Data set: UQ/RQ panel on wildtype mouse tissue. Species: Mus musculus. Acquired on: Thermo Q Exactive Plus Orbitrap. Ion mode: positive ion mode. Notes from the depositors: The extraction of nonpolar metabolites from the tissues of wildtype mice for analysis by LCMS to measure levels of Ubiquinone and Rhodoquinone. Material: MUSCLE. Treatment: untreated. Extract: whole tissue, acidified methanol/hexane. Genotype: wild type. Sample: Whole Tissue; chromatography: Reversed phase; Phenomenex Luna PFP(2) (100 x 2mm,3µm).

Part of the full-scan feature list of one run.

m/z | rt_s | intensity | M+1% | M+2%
813.556 | 2 | 2.4e4 | - | -
813.541 | 3 | 2.7e4 | - | -
813.554 | 6 | 2.2e4 | - | -
817.467 | 7 | 3.6e4 | - | -
757.466 | 7 | 2.7e4 | - | -
669.420 | 8 | 4.9e4 | 44 | -
713.445 | 8 | 4.1e4 | - | -
680.483 | 8 | 3.5e4 | 40 | -
708.502 | 8 | 3.4e4 | 48 | -
861.498 | 8 | 3.2e4 | - | -
757.469 | 8 | 3.2e4 | - | -
701.410 | 8 | 2.9e4 | 52 | -
818.460 | 8 | 2.1e4 | - | -
816.712 | 9 | 3.7e4 | - | -
813.555 | 9 | 2.3e4 | - | -
686.395 | 10 | 4.1e4 | 51 | -
857.758 | 10 | 3.7e4 | - | -
601.524 | 10 | 3.0e4 | 48 | -
813.555 | 11 | 2.5e4 | - | -
813.548 | 11 | 3.1e4 | - | -
813.555 | 17 | 2.3e4 | - | -
680.482 | 20 | 5.1e4 | 53 | -
685.391 | 20 | 4.7e4 | 46 | 16
708.503 | 20 | 4.1e4 | 44 | -
729.420 | 20 | 3.9e4 | 39 | -
813.680 | 20 | 2.9e4 | - | -
625.393 | 20 | 2.6e4 | 33 | -
669.419 | 20 | 2.1e4 | 41 | -
813.546 | 20 | 3.0e4 | - | -
813.676 | 23 | 2.2e4 | - | -
813.553 | 26 | 2.2e4 | - | -
817.464 | 27 | 3.1e4 | - | -
601.522 | 27 | 2.3e4 | - | -
776.556 | 28 | 2.5e4 | 43 | -
783.574 | 28 | 3.4e4 | - | -
834.608 | 28 | 5.0e4 | 54 | -
813.541 | 28 | 4.4e4 | - | -
651.535 | 28 | 2.8e4 | - | -
740.547 | 28 | 2.5e4 | - | -
720.565 | 28 | 2.4e4 | - | -
722.502 | 28 | 2.2e4 | - | -
678.480 | 28 | 2.2e4 | - | -
730.572 | 28 | 4.0e4 | 55 | -
669.419 | 28 | 3.8e4 | - | -
872.719 | 28 | 3.4e4 | 50 | -
810.599 | 28 | 3.0e4 | 43 | -
774.550 | 28 | 2.7e4 | - | -
723.515 | 28 | 2.3e4 | - | -
816.553 | 28 | 2.2e4 | - | -
620.440 | 28 | 3.9e4 | 36 | -
809.588 | 28 | 2.9e4 | - | -
765.537 | 28 | 2.5e4 | - | -
813.684 | 29 | 3.8e4 | - | -
905.599 | 29 | 3.5e4 | - | -
746.587 | 29 | 2.7e4 | - | -
708.502 | 29 | 4.2e4 | 45 | -
773.439 | 29 | 3.9e4 | 20 | -
625.393 | 29 | 3.7e4 | - | -
713.445 | 29 | 2.7e4 | 37 | -
817.456 | 29 | 2.4e4 | 44 | -
634.454 | 29 | 2.1e4 | 38 | -
817.717 | 29 | 2.1e4 | - | -
794.564 | 29 | 4.2e4 | - | -
680.483 | 29 | 3.5e4 | 46 | -
816.701 | 32 | 3.7e4 | - | -
642.371 | 34 | 2.7e4 | - | -
817.469 | 36 | 5.5e4 | - | -
669.421 | 36 | 5.2e4 | 45 | -
713.445 | 36 | 4.0e4 | - | -
757.467 | 36 | 2.8e4 | - | -
701.409 | 36 | 2.7e4 | - | -
861.506 | 36 | 2.5e4 | - | -
813.673 | 37 | 2.1e4 | - | -
813.555 | 37 | 2.7e4 | - | -
759.574 | 38 | 2.2e4 | - | -
789.632 | 38 | 4.2e4 | - | -
813.681 | 38 | 2.4e4 | - | -
748.518 | 38 | 2.3e4 | - | -
816.712 | 39 | 3.4e4 | - | -
813.555 | 39 | 2.3e4 | - | -
816.701 | 40 | 3.2e4 | - | -
616.465 | 40 | 3.4e4 | 31 | -
813.673 | 41 | 2.2e4 | - | -
813.545 | 42 | 2.4e4 | - | -
861.501 | 43 | 5.2e4 | - | -
701.410 | 43 | 4.5e4 | 56 | -
752.520 | 43 | 4.0e4 | 55 | -
611.356 | 43 | 2.3e4 | - | -
680.484 | 43 | 3.5e4 | 49 | -
740.545 | 43 | 2.4e4 | 38 | 31
813.548 | 48 | 2.6e4 | - | -
816.699 | 48 | 3.3e4 | 42 | -
680.483 | 53 | 3.0e4 | 37 | -
641.367 | 53 | 5.2e4 | 30 | 14
685.391 | 53 | 4.7e4 | 33 | -
729.419 | 53 | 3.6e4 | - | -
625.393 | 53 | 2.8e4 | 34 | -
813.682 | 53 | 2.4e4 | - | -
816.712 | 53 | 3.7e4 | - | -
789.469 | 53 | 4.5e4 | - | -
771.532 | 53 | 2.4e4 | - | -
789.619 | 53 | 3.9e4 | - | -
813.543 | 53 | 3.0e4 | - | -
810.600 | 53 | 2.1e4 | 33 | -
816.703 | 54 | 4.1e4 | - | -
750.540 | 54 | 3.0e4 | - | -
665.467 | 57 | 2.8e4 | 28 | -
713.445 | 60 | 3.6e4 | - | -
861.500 | 60 | 3.2e4 | - | -
601.522 | 60 | 3.0e4 | 47 | -
757.464 | 60 | 2.9e4 | - | -
670.421 | 60 | 2.2e4 | - | -
813.673 | 60 | 2.4e4 | - | -
669.421 | 60 | 4.6e4 | - | -
813.543 | 60 | 2.7e4 | - | -
813.554 | 60 | 2.7e4 | - | -
888.569 | 61 | 2.5e4 | - | -
816.701 | 61 | 4.0e4 | - | -
644.496 | 62 | 4.0e4 | 37 | -
688.520 | 62 | 2.5e4 | 47 | -
701.410 | 62 | 3.1e4 | - | -
839.557 | 63 | 2.2e4 | - | -
600.468 | 63 | 4.2e4 | 30 | -
813.555 | 63 | 2.5e4 | - | -
813.682 | 65 | 2.7e4 | - | -
816.701 | 66 | 4.0e4 | - | -
816.711 | 67 | 3.6e4 | - | -
702.537 | 68 | 2.2e4 | - | -
680.482 | 69 | 2.9e4 | - | -
813.675 | 69 | 2.4e4 | - | -
658.512 | 70 | 3.9e4 | 41 | -
813.553 | 70 | 2.9e4 | - | -
603.534 | 71 | 4.5e4 | 40 | -
601.524 | 71 | 2.5e4 | - | -
813.679 | 71 | 2.4e4 | - | -
816.700 | 73 | 3.7e4 | - | -
816.712 | 78 | 3.4e4 | - | -
813.541 | 80 | 2.6e4 | - | -
773.441 | 82 | 4.3e4 | 39 | 16
625.394 | 82 | 3.8e4 | 35 | -
669.420 | 82 | 3.3e4 | 47 | -
713.445 | 82 | 2.5e4 | 53 | -
816.712 | 82 | 4.0e4 | - | -
813.553 | 82 | 2.7e4 | - | -
651.535 | 82 | 3.2e4 | 49 | -
817.460 | 83 | 3.0e4 | 29 | -
813.677 | 83 | 2.5e4 | - | -
816.700 | 84 | 3.7e4 | - | -
816.705 | 86 | 4.2e4 | - | -
680.482 | 87 | 3.2e4 | 39 | -
815.552 | 87 | 3.0e4 | - | -
813.545 | 89 | 2.4e4 | - | -
816.712 | 92 | 3.1e4 | - | -
813.544 | 93 | 2.6e4 | - | -
813.542 | 96 | 2.5e4 | - | -
680.483 | 97 | 3.2e4 | - | -
601.524 | 98 | 2.2e4 | 43 | -
816.704 | 98 | 3.8e4 | - | -
813.683 | 98 | 2.5e4 | - | -
784.587 | 98 | 2.4e4 | - | -
783.575 | 99 | 2.3e4 | - | -
813.547 | 100 | 2.8e4 | - | -
888.570 | 100 | 2.1e4 | - | -
816.706 | 100 | 3.7e4 | - | -
773.441 | 105 | 3.8e4 | - | -
625.395 | 105 | 3.7e4 | 41 | -
669.420 | 105 | 3.6e4 | 38 | -
708.498 | 105 | 3.1e4 | - | -
713.445 | 105 | 2.8e4 | 44 | -
817.459 | 105 | 2.6e4 | 37 | 19
730.423 | 106 | 2.4e4 | - | -
816.712 | 106 | 3.4e4 | - | -
813.540 | 107 | 2.4e4 | - | -
813.681 | 108 | 2.2e4 | - | -
680.483 | 108 | 2.1e4 | - | -
813.554 | 108 | 2.6e4 | - | -
813.677 | 109 | 2.4e4 | - | -
816.710 | 110 | 3.6e4 | - | -
813.543 | 111 | 2.5e4 | - | -
813.684 | 112 | 2.0e4 | - | -
816.708 | 113 | 3.4e4 | - | -
813.547 | 116 | 2.5e4 | - | -
680.483 | 119 | 2.2e4 | 51 | -
816.713 | 119 | 3.7e4 | - | -
813.554 | 119 | 2.6e4 | - | -
813.681 | 119 | 2.4e4 | - | -
769.566 | 121 | 2.4e4 | 35 | -
813.559 | 122 | 2.2e4 | - | -
620.439 | 123 | 5.5e4 | - | -
713.445 | 123 | 4.8e4 | - | -
701.409 | 123 | 4.6e4 | - | -
757.469 | 123 | 2.9e4 | - | -
665.465 | 123 | 2.4e4 | - | -
601.524 | 123 | 2.1e4 | - | -
813.543 | 125 | 2.4e4 | - | -
816.701 | 127 | 3.6e4 | 30 | -
817.460 | 127 | 2.1e4 | 39 | 31
813.680 | 127 | 2.4e4 | - | -
813.555 | 127 | 2.2e4 | - | -
816.713 | 127 | 3.6e4 | - | -
